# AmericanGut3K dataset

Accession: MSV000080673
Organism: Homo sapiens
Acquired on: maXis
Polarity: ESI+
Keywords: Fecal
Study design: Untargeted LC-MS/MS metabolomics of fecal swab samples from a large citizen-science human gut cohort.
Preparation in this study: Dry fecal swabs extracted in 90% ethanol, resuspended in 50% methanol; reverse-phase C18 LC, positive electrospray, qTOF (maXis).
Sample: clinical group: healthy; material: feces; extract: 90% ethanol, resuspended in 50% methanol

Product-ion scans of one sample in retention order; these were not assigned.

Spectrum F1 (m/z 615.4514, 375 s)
{"mz": [89.060, 133.087, 177.114, 227.202, 228.205, 597.421, 598.426, 615.452], "abundance": [6, 7, 4, 100, 18, 12, 4, 11]}

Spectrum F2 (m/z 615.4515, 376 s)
{"mz": [89.060, 133.087, 177.113, 227.202, 228.205, 597.421, 598.425, 615.451], "abundance": [6, 7, 4, 100, 16, 18, 6, 19]}

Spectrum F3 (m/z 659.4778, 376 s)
{"mz": [89.060, 133.087, 177.113, 227.202, 228.205, 641.448, 642.449, 659.478], "abundance": [6, 7, 4, 100, 16, 10, 4, 15]}

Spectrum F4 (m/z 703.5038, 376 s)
{"mz": [89.060, 133.086, 177.113, 227.202, 228.205, 507.279, 685.474, 686.475, 703.505], "abundance": [9, 10, 3, 100, 15, 2, 7, 3, 16]}

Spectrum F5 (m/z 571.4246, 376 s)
{"mz": [89.060, 133.086, 177.113, 227.202, 228.206, 553.396, 554.398, 571.424], "abundance": [5, 4, 2, 100, 14, 12, 4, 8]}

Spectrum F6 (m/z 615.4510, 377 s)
{"mz": [89.060, 133.086, 177.114, 227.202, 228.205, 597.421, 598.424, 615.450], "abundance": [6, 6, 4, 100, 17, 18, 6, 18]}

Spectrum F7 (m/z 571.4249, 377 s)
{"mz": [89.060, 133.087, 177.113, 227.202, 228.205, 553.395, 554.399, 571.425], "abundance": [4, 5, 2, 100, 14, 13, 4, 8]}

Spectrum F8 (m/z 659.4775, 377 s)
{"mz": [89.060, 133.087, 177.112, 227.202, 228.205, 641.449, 642.454, 659.478], "abundance": [6, 8, 3, 100, 18, 9, 4, 16]}

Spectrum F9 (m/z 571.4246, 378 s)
{"mz": [89.060, 133.087, 177.113, 227.201, 228.205, 553.395, 554.398, 571.424], "abundance": [4, 4, 3, 100, 16, 13, 4, 8]}

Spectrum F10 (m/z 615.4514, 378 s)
{"mz": [89.060, 133.087, 177.113, 227.201, 228.205, 597.421, 598.425, 615.451], "abundance": [7, 7, 2, 100, 16, 12, 5, 12]}

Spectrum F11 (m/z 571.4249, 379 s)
{"mz": [89.061, 133.087, 177.114, 227.202, 228.205, 553.395, 554.400, 571.424], "abundance": [4, 5, 2, 100, 15, 13, 5, 8]}

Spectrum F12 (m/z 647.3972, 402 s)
{"mz": [90.057, 121.062, 133.090, 147.121, 177.105, 187.148, 221.141, 228.206, 229.212, 309.196, 405.301, 525.343, 526.347, 569.340, 585.366, 644.446, 645.416, 647.399], "abundance": [3, 2, 4, 3, 3, 3, 4, 4, 3, 2, 5, 3, 3, 2, 3, 5, 13, 100]}

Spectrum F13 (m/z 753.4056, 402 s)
{"mz": [89.059, 133.085, 307.263, 325.271, 326.272, 393.277, 453.304, 511.346, 513.316, 573.334, 633.367, 691.400, 693.377, 694.382, 749.461, 750.464, 751.425, 753.402], "abundance": [8, 6, 12, 11, 5, 7, 9, 6, 12, 10, 15, 9, 22, 14, 40, 37, 40, 100]}

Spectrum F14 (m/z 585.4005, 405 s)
{"mz": [80.055, 89.061, 118.047, 133.081, 149.138, 163.149, 165.092, 227.202, 228.209, 255.234, 345.284, 461.288, 462.299, 522.316, 582.336, 583.340, 583.456, 585.396], "abundance": [4, 6, 4, 4, 5, 6, 4, 26, 9, 10, 4, 4, 6, 10, 55, 18, 5, 100]}

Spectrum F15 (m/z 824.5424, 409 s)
{"mz": [255.232, 256.238, 257.237, 595.332, 820.587, 821.592, 824.542], "abundance": [3, 4, 1, 2, 3, 2, 100]}

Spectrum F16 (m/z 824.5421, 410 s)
{"mz": [255.230, 256.235, 257.240, 595.327, 820.594, 821.591, 824.543], "abundance": [4, 4, 2, 3, 3, 2, 100]}

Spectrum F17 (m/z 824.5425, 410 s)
{"mz": [255.234, 256.235, 595.333, 820.590, 824.544], "abundance": [4, 2, 2, 2, 100]}

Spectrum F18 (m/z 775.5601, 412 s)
{"mz": [89.061, 133.087, 177.113, 255.233, 256.237, 757.530, 775.563], "abundance": [4, 7, 3, 100, 17, 5, 16]}

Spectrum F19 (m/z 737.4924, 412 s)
{"mz": [735.487, 737.493], "abundance": [100, 11]}

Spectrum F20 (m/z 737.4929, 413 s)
{"mz": [735.487, 737.493], "abundance": [100, 11]}

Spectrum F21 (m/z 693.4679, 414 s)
{"mz": [691.461, 693.466], "abundance": [100, 10]}

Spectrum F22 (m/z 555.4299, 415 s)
{"mz": [89.060, 133.087, 255.233, 256.236, 257.240, 537.401, 538.401, 555.430], "abundance": [3, 3, 100, 18, 3, 16, 5, 7]}

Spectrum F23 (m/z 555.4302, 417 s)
{"mz": [133.087, 255.233, 256.236, 537.402, 538.401, 555.427], "abundance": [3, 100, 17, 14, 5, 6]}

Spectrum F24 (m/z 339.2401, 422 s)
{"mz": [76.038, 99.115, 143.143, 163.146, 252.917, 253.170, 255.115, 265.252, 268.311, 279.224, 319.308, 324.329, 337.273, 337.317], "abundance": [100, 42, 48, 32, 52, 34, 45, 26, 32, 39, 42, 61, 94, 29]}

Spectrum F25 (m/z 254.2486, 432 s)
{"mz": [95.087, 97.065, 97.104, 98.101, 103.070, 110.105, 138.097, 184.206, 195.151, 197.096, 197.159, 209.118, 212.236, 226.247, 236.245, 237.212, 241.124, 254.249], "abundance": [4, 5, 7, 3, 6, 5, 6, 7, 5, 3, 5, 4, 4, 7, 4, 4, 4, 100]}

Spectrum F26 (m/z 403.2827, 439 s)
{"mz": [81.070, 84.075, 101.064, 129.046, 173.077, 174.088, 183.172, 193.154, 211.202, 233.221, 276.288, 292.101, 296.287, 297.236, 327.287, 328.260, 364.181, 403.282], "abundance": [13, 6, 8, 7, 7, 7, 6, 7, 6, 7, 8, 6, 6, 6, 8, 7, 6, 100]}

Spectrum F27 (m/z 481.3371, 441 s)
{"mz": [77.107, 89.061, 133.087, 140.160, 155.100, 168.116, 177.116, 194.120, 199.123, 206.114, 220.131, 221.138, 269.249, 283.264, 284.270, 332.217, 435.229, 479.335], "abundance": [4, 22, 28, 4, 4, 4, 7, 12, 4, 12, 5, 5, 5, 100, 26, 4, 4, 37]}

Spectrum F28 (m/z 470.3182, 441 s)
{"mz": [80.055, 90.062, 113.142, 120.970, 123.118, 143.074, 150.089, 176.150, 177.115, 179.113, 188.104, 235.255, 239.233, 283.265, 285.268, 289.148, 354.417, 470.313], "abundance": [6, 5, 6, 5, 9, 5, 7, 5, 9, 5, 10, 5, 12, 100, 5, 5, 5, 17]}

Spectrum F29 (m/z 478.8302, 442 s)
{"mz": [89.060, 121.014, 133.086, 146.094, 153.000, 166.091, 174.133, 177.112, 194.119, 201.130, 283.264, 284.267, 286.687, 376.356, 420.317, 446.201, 454.016, 470.319], "abundance": [26, 5, 27, 6, 7, 5, 5, 14, 7, 5, 100, 32, 5, 5, 5, 6, 5, 8]}

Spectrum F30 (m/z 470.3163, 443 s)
{"mz": [89.052, 89.063, 107.074, 109.103, 133.088, 188.066, 201.157, 236.171, 239.237, 254.143, 256.162, 283.221, 283.265, 284.264, 397.261, 407.272, 413.344, 470.319], "abundance": [5, 6, 5, 8, 14, 5, 5, 5, 7, 6, 6, 7, 100, 13, 6, 5, 6, 35]}

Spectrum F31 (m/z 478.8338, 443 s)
{"mz": [80.058, 95.087, 98.985, 133.088, 175.096, 177.111, 194.118, 206.122, 207.134, 239.238, 240.239, 255.232, 256.243, 283.056, 283.264, 284.264, 476.743, 478.828], "abundance": [5, 8, 5, 20, 6, 10, 11, 18, 5, 6, 6, 26, 5, 5, 100, 16, 5, 6]}

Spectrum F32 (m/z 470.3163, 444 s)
{"mz": [89.062, 135.120, 165.175, 228.201, 231.224, 237.225, 283.265, 284.268, 285.278, 316.715, 320.311, 339.241, 397.250, 408.217, 413.342, 449.336, 468.369, 470.315], "abundance": [9, 9, 8, 11, 8, 8, 100, 24, 10, 8, 7, 8, 11, 8, 8, 7, 10, 28]}

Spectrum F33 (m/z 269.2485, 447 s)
{"mz": [83.085, 136.121, 185.157, 213.806, 233.224, 251.231], "abundance": [68, 65, 94, 59, 100, 68]}

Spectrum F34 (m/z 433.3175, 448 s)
{"mz": [86.031, 98.985, 101.056, 125.085, 153.161, 161.139, 174.106, 242.156, 255.231, 256.230, 281.252, 290.286, 355.286, 365.978, 390.250, 413.349, 415.347, 431.383], "abundance": [9, 43, 10, 9, 9, 10, 9, 14, 100, 10, 14, 9, 15, 9, 12, 19, 9, 11]}

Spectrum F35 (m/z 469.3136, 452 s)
{"mz": [149.136, 185.103, 188.074, 191.178, 205.097, 241.192, 283.267, 289.293, 289.684, 310.811, 314.803, 351.315, 395.018, 424.374, 449.362, 466.431, 467.385, 469.313], "abundance": [2, 2, 2, 2, 3, 2, 4, 5, 2, 2, 3, 2, 3, 2, 2, 2, 3, 100]}

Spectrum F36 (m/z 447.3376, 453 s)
{"mz": [98.982, 102.071, 116.990, 125.131, 135.124, 167.068, 183.173, 255.229, 281.149, 283.264, 284.267, 285.269, 329.201, 345.298, 391.292, 445.247, 445.307, 445.362], "abundance": [7, 5, 4, 5, 6, 8, 6, 6, 7, 100, 29, 10, 5, 5, 5, 6, 5, 13]}

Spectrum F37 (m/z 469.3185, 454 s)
{"mz": [81.065, 89.064, 125.134, 126.055, 178.078, 187.023, 194.116, 204.911, 210.034, 276.242, 283.831, 310.272, 332.198, 384.332, 411.309, 430.339, 466.801, 469.313], "abundance": [2, 2, 2, 3, 3, 2, 2, 2, 2, 3, 3, 2, 2, 2, 3, 3, 2, 100]}

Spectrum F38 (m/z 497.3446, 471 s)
{"mz": [89.061, 93.072, 113.061, 121.099, 133.085, 171.139, 172.138, 177.114, 219.124, 227.197, 311.293, 335.298, 423.273, 494.315, 494.403, 494.813, 495.253, 497.343], "abundance": [14, 5, 4, 5, 8, 16, 6, 13, 5, 21, 41, 5, 5, 8, 7, 12, 6, 100]}

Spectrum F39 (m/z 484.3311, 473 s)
{"mz": [89.058, 144.077, 145.104, 147.120, 188.104, 191.141, 194.130, 199.150, 206.118, 208.125, 219.070, 227.182, 289.292, 311.292, 312.309, 476.090, 481.352, 482.399], "abundance": [5, 6, 5, 4, 6, 4, 4, 4, 15, 4, 4, 5, 4, 54, 11, 4, 7, 100]}

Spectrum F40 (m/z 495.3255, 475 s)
{"mz": [81.071, 87.044, 89.060, 90.064, 125.133, 131.073, 133.088, 155.101, 171.138, 177.112, 178.114, 199.125, 199.174, 267.270, 311.294, 312.299, 477.400, 495.322], "abundance": [2, 4, 19, 2, 2, 2, 20, 3, 2, 14, 2, 5, 4, 5, 100, 32, 2, 79]}

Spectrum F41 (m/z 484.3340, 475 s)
{"mz": [85.102, 89.062, 97.103, 133.089, 148.029, 166.091, 181.128, 185.132, 194.120, 206.117, 220.137, 267.265, 276.146, 311.296, 312.297, 351.204, 481.262, 482.401], "abundance": [8, 13, 5, 5, 4, 6, 5, 6, 9, 12, 7, 5, 4, 100, 18, 4, 7, 54]}

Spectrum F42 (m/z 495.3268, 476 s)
{"mz": [87.043, 89.061, 121.102, 133.086, 134.091, 155.100, 177.113, 199.126, 221.141, 267.271, 311.226, 311.295, 312.299, 313.302, 475.374, 492.825, 493.356, 495.323], "abundance": [4, 15, 2, 27, 3, 5, 22, 4, 4, 4, 2, 86, 20, 4, 2, 2, 2, 100]}

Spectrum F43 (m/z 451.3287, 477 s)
{"mz": [89.058, 91.051, 95.086, 98.988, 122.031, 125.095, 131.075, 133.086, 137.136, 171.138, 174.118, 183.175, 284.135, 311.297, 312.292, 313.303, 318.691, 449.345], "abundance": [8, 5, 7, 9, 5, 5, 5, 14, 4, 7, 5, 13, 5, 100, 11, 7, 5, 9]}

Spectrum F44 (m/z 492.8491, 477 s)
{"mz": [85.103, 88.923, 89.064, 107.072, 123.119, 133.085, 153.125, 175.116, 177.113, 190.169, 199.171, 267.175, 269.279, 297.283, 311.296, 312.298, 313.298, 315.305], "abundance": [9, 6, 17, 6, 7, 39, 6, 7, 15, 6, 8, 7, 7, 8, 100, 7, 8, 8]}

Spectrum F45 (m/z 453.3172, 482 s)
{"mz": [87.045, 89.063, 96.090, 117.090, 125.021, 135.117, 163.063, 194.116, 225.105, 275.120, 311.288, 312.300, 335.334, 391.304, 405.378, 433.342, 436.358, 453.316], "abundance": [7, 7, 7, 6, 8, 7, 7, 5, 6, 10, 10, 6, 6, 6, 5, 6, 6, 100]}

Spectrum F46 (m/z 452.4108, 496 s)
{"mz": [95.084, 126.064, 128.037, 140.146, 146.103, 159.082, 163.150, 196.207, 208.212, 223.163, 230.251, 283.181, 310.310, 395.375, 435.408, 436.416, 449.361, 452.413], "abundance": [11, 11, 14, 9, 9, 10, 10, 9, 8, 17, 32, 11, 9, 12, 11, 21, 12, 100]}

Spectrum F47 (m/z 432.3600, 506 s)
{"mz": [81.073, 98.985, 109.101, 127.095, 133.099, 143.081, 150.072, 165.055, 171.099, 191.109, 191.808, 192.122, 197.007, 213.009, 217.019, 325.302, 385.346, 432.356], "abundance": [12, 100, 18, 20, 13, 9, 13, 11, 10, 42, 11, 12, 10, 10, 12, 10, 11, 55]}

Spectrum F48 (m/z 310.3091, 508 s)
{"mz": [83.084, 185.074, 200.201, 212.205, 214.250, 217.161, 226.161, 270.276, 274.092, 284.352, 310.312], "abundance": [40, 42, 58, 55, 29, 35, 47, 49, 33, 55, 100]}

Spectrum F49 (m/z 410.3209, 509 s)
{"mz": [107.083, 109.101, 117.097, 120.095, 122.102, 123.115, 137.140, 150.070, 151.077, 152.078, 179.108, 189.093, 203.108, 206.134, 273.193, 408.300, 408.318, 410.317], "abundance": [9, 12, 11, 10, 9, 13, 9, 13, 63, 15, 10, 20, 16, 25, 16, 11, 12, 100]}

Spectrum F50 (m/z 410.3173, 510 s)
{"mz": [121.106, 135.114, 149.133, 150.070, 151.074, 189.094, 191.102, 217.117, 245.154, 291.316, 325.129, 357.316, 369.242, 372.665, 393.351, 403.764, 408.326, 410.320], "abundance": [10, 9, 10, 12, 34, 21, 37, 11, 12, 14, 9, 10, 9, 9, 15, 11, 21, 100]}

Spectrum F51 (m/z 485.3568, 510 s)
{"mz": [108.089, 109.103, 137.044, 151.079, 153.002, 180.112, 206.118, 207.119, 286.169, 311.298, 383.299, 438.326, 481.372, 482.359, 482.397, 483.279, 483.400, 485.356], "abundance": [15, 17, 9, 9, 11, 11, 25, 14, 9, 51, 10, 10, 12, 42, 100, 10, 97, 82]}

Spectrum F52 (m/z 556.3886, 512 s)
{"mz": [86.061, 93.069, 97.100, 144.106, 165.170, 221.157, 244.215, 280.265, 293.245, 311.209, 311.288, 349.261, 401.362, 538.514, 541.462, 553.348, 553.409, 556.390], "abundance": [7, 4, 4, 5, 3, 3, 3, 4, 4, 3, 3, 4, 4, 4, 5, 5, 5, 100]}

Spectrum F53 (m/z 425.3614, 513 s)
{"mz": [86.098, 95.085, 117.092, 119.092, 137.131, 148.088, 153.133, 163.148, 183.115, 205.130, 228.172, 385.339, 404.051, 409.360, 423.313, 423.351, 423.378, 425.361], "abundance": [4, 4, 4, 5, 3, 3, 3, 4, 3, 4, 4, 3, 3, 3, 3, 5, 6, 100]}

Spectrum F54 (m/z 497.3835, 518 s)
{"mz": [83.088, 98.985, 137.006, 147.117, 159.121, 160.080, 171.018, 194.195, 319.349, 320.347, 337.348, 340.353, 357.347, 374.210, 494.350, 494.563, 495.313, 497.382], "abundance": [4, 10, 5, 4, 5, 12, 5, 4, 6, 5, 4, 4, 4, 4, 5, 8, 4, 100]}

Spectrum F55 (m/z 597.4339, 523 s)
{"mz": [173.153, 597.434], "abundance": [1, 100]}

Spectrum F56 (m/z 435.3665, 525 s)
{"mz": [97.102, 98.984, 108.085, 116.994, 137.963, 140.016, 176.983, 179.104, 197.014, 210.997, 213.009, 219.265, 229.017, 267.178, 419.355, 433.294, 433.340, 433.406], "abundance": [9, 100, 4, 11, 3, 4, 3, 6, 6, 5, 3, 3, 6, 4, 5, 9, 8, 6]}

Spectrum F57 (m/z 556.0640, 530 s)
{"mz": [117.092, 125.131, 135.121, 137.114, 175.135, 186.126, 215.147, 227.208, 233.181, 291.225, 553.408, 554.412], "abundance": [10, 2, 2, 2, 7, 8, 3, 2, 3, 2, 100, 44]}

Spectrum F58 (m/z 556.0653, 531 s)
{"mz": [81.031, 97.104, 99.079, 117.092, 118.095, 157.101, 175.132, 179.181, 186.124, 215.189, 227.203, 233.173, 244.171, 457.385, 541.465, 553.292, 553.410, 554.413], "abundance": [4, 3, 5, 15, 4, 5, 8, 3, 6, 5, 11, 5, 3, 3, 3, 4, 100, 55]}

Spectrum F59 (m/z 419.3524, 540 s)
{"mz": [83.085, 105.047, 105.068, 109.102, 125.062, 137.061, 137.132, 141.088, 152.074, 153.056, 165.097, 189.167, 203.138, 227.195, 395.353, 417.220, 417.339, 419.348], "abundance": [9, 4, 4, 4, 9, 4, 4, 5, 4, 100, 4, 7, 4, 4, 4, 5, 5, 81]}

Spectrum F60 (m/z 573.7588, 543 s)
{"mz": [100.090, 115.078, 117.091, 119.086, 146.113, 157.104, 175.136, 186.122, 188.091, 195.151, 227.200, 233.175, 271.877, 290.218, 291.217, 389.342, 545.363, 571.471], "abundance": [10, 11, 100, 10, 15, 19, 29, 15, 10, 14, 19, 44, 10, 10, 11, 20, 13, 11]}

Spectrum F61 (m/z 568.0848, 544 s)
{"mz": [87.044, 117.092, 146.114, 175.134, 204.154, 233.177, 281.297, 282.280, 283.284, 299.307, 300.311, 309.325, 310.312, 311.314, 312.315, 327.341, 565.565, 566.570], "abundance": [4, 15, 4, 17, 5, 8, 16, 93, 22, 19, 5, 15, 100, 19, 5, 19, 80, 35]}

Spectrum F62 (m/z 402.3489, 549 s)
{"mz": [136.054, 137.058, 138.069, 149.055, 150.069, 152.148, 162.067, 163.079, 177.092, 177.165, 178.099, 195.127, 209.012, 288.253, 332.279, 400.279, 400.373, 402.351], "abundance": [20, 35, 48, 6, 19, 5, 9, 7, 23, 5, 6, 5, 5, 6, 9, 12, 13, 100]}

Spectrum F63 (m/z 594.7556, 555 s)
{"mz": [81.029, 108.090, 117.091, 118.095, 175.132, 181.164, 186.124, 204.153, 215.142, 233.174, 244.121, 244.171, 259.858, 264.179, 273.187, 310.310, 398.781, 487.331], "abundance": [13, 17, 100, 12, 29, 9, 43, 25, 13, 31, 10, 20, 9, 10, 10, 26, 10, 11]}

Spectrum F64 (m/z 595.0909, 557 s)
{"mz": [117.092, 137.097, 175.134, 186.124, 195.154, 204.156, 215.146, 233.177, 261.174, 273.188, 279.857, 291.223, 302.217, 310.306, 311.300, 313.200, 563.380, 592.458], "abundance": [100, 12, 48, 23, 16, 21, 33, 38, 11, 21, 12, 14, 13, 43, 14, 15, 14, 12]}

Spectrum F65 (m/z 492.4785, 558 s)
{"mz": [97.101, 98.984, 144.962, 180.125, 197.206, 208.208, 224.243, 236.237, 237.241, 254.244, 264.270, 267.166, 283.277, 419.370, 435.354, 447.204, 453.343, 466.877], "abundance": [9, 15, 8, 11, 10, 30, 17, 100, 15, 17, 53, 12, 8, 9, 10, 9, 8, 9]}

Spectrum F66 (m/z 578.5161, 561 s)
{"mz": [99.081, 135.113, 149.135, 155.110, 175.132, 279.232, 297.251, 298.247, 310.321, 321.253, 405.040, 575.331, 575.415, 575.504, 576.371, 576.420, 576.478, 578.508], "abundance": [11, 11, 15, 15, 17, 21, 37, 19, 12, 11, 11, 12, 29, 13, 13, 40, 25, 100]}

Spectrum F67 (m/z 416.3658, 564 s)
{"mz": [81.070, 123.081, 131.087, 150.068, 151.076, 152.080, 164.081, 176.082, 177.092, 191.106, 192.111, 205.125, 229.188, 245.130, 278.993, 403.356, 414.371, 416.368], "abundance": [3, 2, 4, 12, 80, 11, 3, 6, 13, 14, 5, 5, 3, 3, 3, 2, 6, 100]}

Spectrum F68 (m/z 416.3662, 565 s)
{"mz": [122.072, 135.081, 137.062, 150.070, 151.076, 152.083, 153.089, 164.083, 177.093, 178.096, 191.108, 192.113, 205.121, 206.088, 373.313, 414.379, 416.365], "abundance": [1, 2, 1, 8, 66, 6, 2, 4, 9, 3, 15, 3, 6, 1, 2, 3, 100]}

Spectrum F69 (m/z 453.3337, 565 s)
{"mz": [121.102, 187.037, 203.105, 205.043, 252.193, 254.238, 411.369, 412.352, 412.380, 414.979, 434.234, 435.374, 450.384, 451.069, 451.244, 451.385, 453.332], "abundance": [8, 70, 6, 7, 6, 14, 14, 6, 9, 5, 7, 5, 10, 7, 7, 15, 100]}

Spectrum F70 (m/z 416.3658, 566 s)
{"mz": [119.087, 122.074, 123.081, 125.061, 150.069, 151.077, 152.081, 153.082, 163.078, 164.084, 165.092, 173.098, 177.092, 191.107, 192.109, 205.123, 414.379, 416.366], "abundance": [2, 3, 3, 1, 12, 63, 11, 1, 2, 2, 3, 1, 8, 14, 1, 3, 2, 100]}

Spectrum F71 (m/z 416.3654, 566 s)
{"mz": [119.090, 122.076, 123.080, 137.062, 149.100, 150.069, 151.076, 152.081, 163.078, 165.092, 177.093, 191.107, 192.112, 205.122, 206.128, 401.349, 414.383, 416.367], "abundance": [2, 2, 2, 1, 2, 11, 68, 9, 2, 2, 6, 17, 2, 7, 2, 2, 2, 100]}

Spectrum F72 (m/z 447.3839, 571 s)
{"mz": [139.076, 163.080, 165.094, 175.079, 181.092, 205.118, 217.234, 247.244, 255.189, 271.206, 399.237, 403.377, 429.369, 430.377, 444.314, 445.239, 445.311, 447.378], "abundance": [14, 9, 22, 9, 9, 9, 9, 11, 9, 10, 20, 9, 11, 14, 9, 100, 18, 60]}

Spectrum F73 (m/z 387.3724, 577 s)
{"mz": [95.085, 97.064, 98.104, 123.119, 133.103, 135.120, 161.132, 175.149, 189.169, 215.188, 233.221, 243.211, 259.247, 271.245, 369.355, 370.367, 385.251, 385.350], "abundance": [23, 27, 20, 21, 18, 20, 17, 19, 23, 19, 19, 26, 15, 16, 100, 18, 36, 36]}

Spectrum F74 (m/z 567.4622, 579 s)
{"mz": [165.165, 251.240, 266.283, 268.265, 268.299, 280.308, 281.299, 282.283, 284.294, 298.310, 310.311, 316.323, 534.530, 535.522, 552.534, 553.539, 564.540, 567.459], "abundance": [6, 7, 28, 7, 6, 12, 5, 16, 42, 41, 10, 6, 23, 8, 100, 15, 5, 30]}
